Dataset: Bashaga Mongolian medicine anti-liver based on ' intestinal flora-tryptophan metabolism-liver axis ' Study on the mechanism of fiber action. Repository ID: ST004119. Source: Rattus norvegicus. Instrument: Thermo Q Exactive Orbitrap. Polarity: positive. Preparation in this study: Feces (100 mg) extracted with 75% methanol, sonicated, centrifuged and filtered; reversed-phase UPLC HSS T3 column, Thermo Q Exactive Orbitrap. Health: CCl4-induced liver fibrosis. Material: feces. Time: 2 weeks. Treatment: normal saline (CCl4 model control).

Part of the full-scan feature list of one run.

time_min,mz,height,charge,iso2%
10.18,189.1640,7.1e5,-,-
10.18,175.1484,6.3e5,-,-
10.18,191.1068,6.2e5,-,-
10.18,497.3242,5.9e5,1,-
10.18,693.4922,5.6e5,-,-
10.18,457.3314,4.8e5,-,-
10.18,542.3170,4.8e5,-,-
10.18,235.1330,3.9e5,-,-
10.18,133.1014,3.9e5,-,-
10.18,198.0174,3.8e5,-,-
10.18,629.4751,3.7e5,-,-
10.18,556.5304,2.9e5,-,-
10.18,208.0154,2.8e5,-,-
10.18,111.0244,2.5e5,-,-
10.18,629.4388,2.5e5,-,-
10.18,425.3049,2.4e5,-,-
10.18,326.3780,2.1e5,-,-
10.18,465.8210,2.0e5,-,-
10.18,493.2550,1.9e5,-,-
10.22,111.5194,1.4e6,-,-
10.22,723.3874,1.1e6,-,-
10.22,721.3878,7.0e5,-,-
10.22,177.1640,6.3e5,-,-
10.22,463.2820,5.9e5,-,-
10.22,203.1796,5.5e5,-,-
10.22,166.9910,4.0e5,-,-
10.22,181.9884,3.8e5,-,-
10.22,161.1328,3.5e5,-,-
10.22,257.2267,2.6e5,-,-
10.22,140.9514,2.3e5,-,-
10.22,139.9934,2.0e5,-,-
10.26,663.4232,4.0e5,-,-
10.26,111.0248,3.1e5,-,-
10.29,143.9811,1.9e6,-,-
10.29,553.2563,1.8e6,-,-
10.29,443.3516,1.6e6,-,-
10.29,425.3418,1.6e6,-,-
10.29,391.3206,1.4e6,-,-
10.29,311.6793,1.3e6,-,-
10.29,333.2400,1.2e6,-,-
